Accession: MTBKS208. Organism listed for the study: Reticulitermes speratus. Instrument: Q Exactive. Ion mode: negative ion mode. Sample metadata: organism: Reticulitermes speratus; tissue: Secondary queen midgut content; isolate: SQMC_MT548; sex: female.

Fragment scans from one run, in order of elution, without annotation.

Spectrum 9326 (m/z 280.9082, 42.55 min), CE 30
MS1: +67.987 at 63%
abundant [>25%]: 112.9842. less abundant [5-25%]: 152.8933 231.9126 61.9869 103.9175 138.9725 84.1181.

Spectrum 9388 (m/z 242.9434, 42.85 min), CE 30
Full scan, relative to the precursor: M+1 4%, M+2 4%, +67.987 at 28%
abundant [>25%]: 174.9549 146.9598. less abundant [5-25%]: 189.0069 130.9826 115.9191 118.9643 152.9035 158.9766. low abundance [<5%]: 103.9189.

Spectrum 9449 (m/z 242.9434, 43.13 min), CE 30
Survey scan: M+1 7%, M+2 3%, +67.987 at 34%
abundant [>25%]: 174.9549 146.9597. less abundant [5-25%]: 189.0064 130.9821 152.9032 115.9192 118.9644 158.9761.

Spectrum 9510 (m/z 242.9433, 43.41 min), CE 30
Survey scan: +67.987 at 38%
abundant [>25%]: 146.9596 174.9549. less abundant [5-25%]: 189.0070 152.9030 115.9192 130.9821 158.9767 225.1513 118.9650. low abundance [<5%]: 122.8924 222.9671 76.0510.

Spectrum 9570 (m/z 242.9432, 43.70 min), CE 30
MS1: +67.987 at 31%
abundant [>25%]: 174.9550 146.9597. less abundant [5-25%]: 130.9822 189.0069 115.9192 152.9028 122.8920 118.9641 172.1129. low abundance [<5%]: 225.1488 152.9579 161.2069 87.9823.

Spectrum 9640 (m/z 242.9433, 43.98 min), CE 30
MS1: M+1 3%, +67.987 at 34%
abundant [>25%]: 174.9549 146.9598. less abundant [5-25%]: 189.0071 115.9191 130.9818 152.9029 158.9771 175.9589. low abundance [<5%]: 118.9648 214.9245 196.8929.

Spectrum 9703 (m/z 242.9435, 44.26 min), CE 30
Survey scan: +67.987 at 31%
abundant [>25%]: 146.9597 174.9550. less abundant [5-25%]: 189.0069 130.9821 115.9187 158.9776 152.9028 152.9575. low abundance [<5%]: 118.9648.

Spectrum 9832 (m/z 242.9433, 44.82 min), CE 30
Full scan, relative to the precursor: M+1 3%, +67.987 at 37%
abundant [>25%]: 174.9548 146.9597. less abundant [5-25%]: 189.0069 152.9031 115.9192 130.9824 158.9770 78.9576 118.9653 143.9084. low abundance [<5%]: 157.0179 64.0098.

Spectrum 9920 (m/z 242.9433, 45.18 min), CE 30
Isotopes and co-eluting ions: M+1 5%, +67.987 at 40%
abundant [>25%]: 146.9595 174.9549. less abundant [5-25%]: 115.9190 189.0075 130.9819 158.9767 156.8340 175.9604. low abundance [<5%]: 196.8926 100.9062.

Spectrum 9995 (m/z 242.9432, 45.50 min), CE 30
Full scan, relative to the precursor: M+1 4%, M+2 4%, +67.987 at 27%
abundant [>25%]: 146.9598 174.9549. less abundant [5-25%]: 189.0069 115.9191 152.9034 130.9819 225.1485 158.9776 143.9080. low abundance [<5%]: 129.0033 56.0834.

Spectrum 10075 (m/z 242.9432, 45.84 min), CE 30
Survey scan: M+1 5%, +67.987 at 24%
abundant [>25%]: 174.9547 146.9597. less abundant [5-25%]: 189.0070 115.9192 130.9824 152.9036 158.9748 59.0247.

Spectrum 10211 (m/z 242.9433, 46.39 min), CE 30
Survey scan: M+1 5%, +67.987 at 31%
abundant [>25%]: 146.9597 174.9549. less abundant [5-25%]: 189.0069 152.9030 115.9188 158.9758 152.9572 143.9083 78.9576 94.9533 114.0085 89.9700 191.7982.

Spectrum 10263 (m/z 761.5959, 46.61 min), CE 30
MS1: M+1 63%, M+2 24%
abundant [>25%]: 91.5753. less abundant [5-25%]: 111.7217 74.1627 54.1565 61.2369 96.9741 78.1444 53.8130.

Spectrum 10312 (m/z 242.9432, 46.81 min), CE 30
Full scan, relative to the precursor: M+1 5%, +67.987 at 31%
abundant [>25%]: 146.9597 174.9553. less abundant [5-25%]: 115.9190 189.0067 152.9031 122.8923 130.9818 86.0019 75.0054.

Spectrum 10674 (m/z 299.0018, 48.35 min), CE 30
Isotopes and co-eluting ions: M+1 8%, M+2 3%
abundant [>25%]: 252.9959 183.9119 271.0058 225.0007 209.0056 181.8963 187.9409. less abundant [5-25%]: 115.9188 181.0102 165.0159 197.0057 166.9097 99.9239 144.9212 92.9182 116.9270 253.9133 55.9318.

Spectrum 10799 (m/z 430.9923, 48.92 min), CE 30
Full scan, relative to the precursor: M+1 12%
abundant [>25%]: 91.5778 91.5720 414.7654 230.9850 69.6984 84.9675.

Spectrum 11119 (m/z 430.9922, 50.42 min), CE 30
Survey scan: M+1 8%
abundant [>25%]: 91.5755 66.5133. less abundant [5-25%]: 57.3406 94.6362 67.6301.

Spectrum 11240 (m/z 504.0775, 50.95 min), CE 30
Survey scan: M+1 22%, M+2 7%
abundant [>25%]: 146.9372 430.0748 190.9270 448.0871 345.9837 102.9471 388.0299. less abundant [5-25%]: 327.9749 261.8900 242.2991 245.2394 71.9977.

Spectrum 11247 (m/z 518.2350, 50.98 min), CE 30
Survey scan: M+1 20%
abundant [>25%]: 415.2318 429.2473 473.2367 385.2578 518.2385. less abundant [5-25%]: 61.9543 189.1155.

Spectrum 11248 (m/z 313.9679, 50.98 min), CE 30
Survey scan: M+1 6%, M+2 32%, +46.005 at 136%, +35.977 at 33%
abundant [>25%]: 267.0476 181.8966 190.9244 61.9866 225.0521 281.1412 257.0228.

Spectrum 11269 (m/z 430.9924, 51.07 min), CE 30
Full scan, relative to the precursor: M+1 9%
abundant [>25%]: 267.2336 230.9859 426.6637 177.1338 149.1944 201.0551.

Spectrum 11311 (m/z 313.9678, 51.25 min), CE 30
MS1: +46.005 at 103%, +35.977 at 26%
abundant [>25%]: 61.9869 267.0486 82.0386 244.9337 72.9898.

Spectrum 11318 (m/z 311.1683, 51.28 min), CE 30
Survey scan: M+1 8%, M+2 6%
abundant [>25%]: 311.1680. less abundant [5-25%]: 183.0112 174.9545 274.7871.

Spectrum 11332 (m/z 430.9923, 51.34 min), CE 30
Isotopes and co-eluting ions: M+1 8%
abundant [>25%]: 230.9855 356.8832 79.9896.

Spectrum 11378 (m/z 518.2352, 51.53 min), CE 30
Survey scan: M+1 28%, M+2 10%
abundant [>25%]: 415.2325 429.2460 385.2580 473.2370. less abundant [5-25%]: 416.2364 518.2342 175.1589.

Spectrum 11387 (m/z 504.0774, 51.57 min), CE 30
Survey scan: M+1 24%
abundant [>25%]: 146.9371 430.0779 388.0286 190.9280 261.8905 448.0857 345.9873 102.9471. less abundant [5-25%]: 431.0806 412.0597 303.9361.

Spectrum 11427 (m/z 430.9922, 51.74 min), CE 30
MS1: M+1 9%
abundant [>25%]: 230.9864 180.9870 210.1969 233.0403 58.9888.

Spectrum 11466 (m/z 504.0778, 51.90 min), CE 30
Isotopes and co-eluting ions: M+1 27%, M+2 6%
abundant [>25%]: 430.0767 146.9369 448.0891 190.9271 345.9818 102.9470 303.9359. less abundant [5-25%]: 388.0319.

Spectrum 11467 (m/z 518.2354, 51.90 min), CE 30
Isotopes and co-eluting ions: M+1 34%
abundant [>25%]: 415.2314 473.2360 518.2350 385.2609 429.2496. less abundant [5-25%]: 466.4188 381.3589 159.8833 433.7694.

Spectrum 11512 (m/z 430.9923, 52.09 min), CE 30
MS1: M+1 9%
abundant [>25%]: 230.9849 91.5750 159.2848 99.9243 128.1452 96.5583 199.3843 124.5346 67.6019 103.1646 70.2103 88.3498 65.4007.

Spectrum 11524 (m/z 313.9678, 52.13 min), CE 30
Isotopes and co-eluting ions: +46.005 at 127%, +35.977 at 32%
abundant [>25%]: 267.0495 283.2960 61.9868 144.0474 200.2127 162.0237 138.0329 215.1672 289.0411 73.0721 50.0534.

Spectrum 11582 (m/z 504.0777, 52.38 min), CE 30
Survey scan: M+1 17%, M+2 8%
abundant [>25%]: 430.0763 146.9373 448.0856 102.9471 190.9274 345.9832 388.0307 353.0176. less abundant [5-25%]: 430.7683 303.9379 81.0113 53.0022.

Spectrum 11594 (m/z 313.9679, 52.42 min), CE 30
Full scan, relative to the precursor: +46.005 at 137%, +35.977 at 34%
abundant [>25%]: 61.9870 267.0494 244.9337 155.9581 173.9635 74.9167.

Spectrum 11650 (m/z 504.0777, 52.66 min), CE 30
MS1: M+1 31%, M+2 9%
abundant [>25%]: 430.0779 146.9370 448.0863 345.9831 388.0305 303.9369 261.8892 431.0775 190.9267 102.9473. less abundant [5-25%]: 353.0168 369.0118 395.8299 250.9506 205.9769 498.5136 235.9241 423.7774 73.9800.

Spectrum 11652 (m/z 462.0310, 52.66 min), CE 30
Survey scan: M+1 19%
abundant [>25%]: 388.0314 261.8899 406.0399. less abundant [5-25%]: 345.9831 326.9653 155.0063 425.9399 301.1195 146.9372 303.9384 434.0353 161.9178.

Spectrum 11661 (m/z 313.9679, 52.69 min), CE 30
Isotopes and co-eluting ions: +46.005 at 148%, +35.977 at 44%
abundant [>25%]: 91.5753 244.9336 223.0577. less abundant [5-25%]: 188.6263 237.4846 148.8391 101.4541 66.4129 74.4405 74.3833 52.5099.

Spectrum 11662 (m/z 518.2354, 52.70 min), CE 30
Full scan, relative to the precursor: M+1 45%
abundant [>25%]: 473.2376 415.2318 429.2458 385.2571 518.2318 416.2382 304.8517 226.9611 260.1053 85.9511. less abundant [5-25%]: 55.0096.

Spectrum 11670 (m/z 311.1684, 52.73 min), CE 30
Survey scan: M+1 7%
abundant [>25%]: 311.1678. less abundant [5-25%]: 183.0110 167.0816 98.9220. low abundance [<5%]: 103.9180 52.9735 55.0793.

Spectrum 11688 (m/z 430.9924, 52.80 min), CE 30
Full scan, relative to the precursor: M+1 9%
abundant [>25%]: 230.9870 310.8977 180.9886 199.8205 73.0685 349.2209 98.9565.

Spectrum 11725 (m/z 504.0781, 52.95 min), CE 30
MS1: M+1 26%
abundant [>25%]: 430.0765 146.9369 448.0886 388.0310 345.9828 261.8900 190.9274. less abundant [5-25%]: 431.0781 303.9369 102.9474 353.0168 277.0325 155.0158.

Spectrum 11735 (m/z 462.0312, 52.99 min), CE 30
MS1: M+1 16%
abundant [>25%]: 388.0300 261.8888 406.0407 345.9831 303.9344. less abundant [5-25%]: 389.0300 55.0045 64.8931 82.0409 103.9183 69.0836.

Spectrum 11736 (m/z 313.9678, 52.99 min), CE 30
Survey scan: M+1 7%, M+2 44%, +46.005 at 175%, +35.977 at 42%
abundant [>25%]: 61.9870 267.0480 244.9351 91.0207.

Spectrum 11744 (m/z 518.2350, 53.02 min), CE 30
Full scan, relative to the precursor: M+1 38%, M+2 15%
abundant [>25%]: 415.2325 429.2466 385.2581 473.2375 518.2318 416.2374. less abundant [5-25%]: 162.9503 114.9748 103.9189 371.0220 122.0510 148.1183 73.9266 61.9867.

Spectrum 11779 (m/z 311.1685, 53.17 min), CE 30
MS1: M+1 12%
abundant [>25%]: 311.1680. less abundant [5-25%]: 183.0101 178.9882 168.9053.

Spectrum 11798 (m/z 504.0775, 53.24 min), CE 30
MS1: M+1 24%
abundant [>25%]: 430.0777 146.9371 345.9828 448.0882 388.0290 190.9280 261.8911. less abundant [5-25%]: 303.9337 102.9476 411.0553 392.4521 114.1566 51.9223.

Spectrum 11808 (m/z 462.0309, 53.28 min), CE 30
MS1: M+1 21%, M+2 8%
abundant [>25%]: 388.0301 406.0404 345.9836 303.9380. less abundant [5-25%]: 346.9869 261.8914 170.8680 305.0816 295.8273 113.0854 105.8822 226.0589.

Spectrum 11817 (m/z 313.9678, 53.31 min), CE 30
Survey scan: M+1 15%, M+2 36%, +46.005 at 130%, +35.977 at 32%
abundant [>25%]: 267.0489 61.9872 208.0586 84.9236 51.0316 159.1759 150.9383.

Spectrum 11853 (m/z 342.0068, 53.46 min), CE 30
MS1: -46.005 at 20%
abundant [>25%]: 146.9370 313.0532 295.0423 102.9472 183.9123 267.0470 190.9275 251.0528 296.0452 223.0576. less abundant [5-25%]: 138.9057 136.9080 252.0558 225.9589 103.9186 166.9092 180.8980 268.0493 92.9181 181.8961 207.0627 131.0208 299.9582 101.0622 239.0541.

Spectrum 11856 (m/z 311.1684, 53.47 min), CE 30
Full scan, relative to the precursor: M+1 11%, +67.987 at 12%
abundant [>25%]: 311.1683. less abundant [5-25%]: 174.9545 61.9869 164.9729 95.0205 183.0127. low abundance [<5%]: 87.0754 116.8367.

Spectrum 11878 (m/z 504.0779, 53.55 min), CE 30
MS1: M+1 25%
abundant [>25%]: 430.0785 448.0867 388.0296 146.9372 345.9831 261.8896 303.9370 190.9275 412.0656. less abundant [5-25%]: 241.8643 431.0799 353.0167 312.9853 404.2382 154.9249 264.0402.

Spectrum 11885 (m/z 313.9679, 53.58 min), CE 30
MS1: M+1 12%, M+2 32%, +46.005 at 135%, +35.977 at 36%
abundant [>25%]: 61.9869 267.0484 244.9315 237.8067 163.9137 121.9755.
